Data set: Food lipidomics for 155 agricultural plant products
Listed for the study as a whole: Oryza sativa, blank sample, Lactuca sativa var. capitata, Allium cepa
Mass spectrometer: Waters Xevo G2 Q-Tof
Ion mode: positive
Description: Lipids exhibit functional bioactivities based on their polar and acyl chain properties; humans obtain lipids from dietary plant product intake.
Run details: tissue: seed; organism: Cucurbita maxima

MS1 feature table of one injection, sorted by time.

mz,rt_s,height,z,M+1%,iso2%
166.959,695,4.6e2,-,-,-
280.155,695,3.8e2,-,-,-
293.171,695,3.7e2,-,-,-
766.702,695,3.2e2,-,-,-
717.516,695,2.7e2,-,-,-
688.457,695,2.6e2,-,-,-
875.776,696,8.4e2,-,-,-
102.093,696,6.0e2,-,-,-
123.929,696,5.0e2,-,-,-
182.192,696,4.6e2,-,-,-
821.726,696,4.3e2,-,-,-
242.207,696,3.1e2,-,-,-
371.327,696,2.7e2,-,-,-
688.506,696,7.6e2,-,-,-
782.719,696,6.0e2,-,-,-
329.010,696,5.1e2,-,-,-
792.700,696,3.8e2,-,-,-
327.082,696,3.7e2,-,-,-
991.948,696,3.1e2,-,-,-
444.404,696,1.7e3,-,-,-
905.824,696,7.5e2,-,-,-
139.047,696,5.8e2,-,-,-
309.234,696,5.7e2,-,-,-
879.810,696,5.6e2,-,-,-
878.799,696,4.8e2,-,-,-
897.786,696,4.8e2,-,-,-
852.802,696,4.7e2,-,-,-
806.705,696,4.2e2,-,-,-
239.154,696,4.0e2,-,-,-
1061.905,696,3.4e2,1,70,-
1023.904,696,3.3e2,-,-,-
433.313,696,3.3e2,-,-,-
356.276,696,2.2e2,-,-,-
864.789,697,5.1e2,-,-,-
903.830,697,3.8e2,-,-,-
811.759,697,3.1e2,-,-,-
1023.884,698,9.2e2,-,-,-
820.749,698,8.3e2,-,-,-
1005.947,698,7.2e2,-,-,-
962.900,698,4.9e2,-,-,-
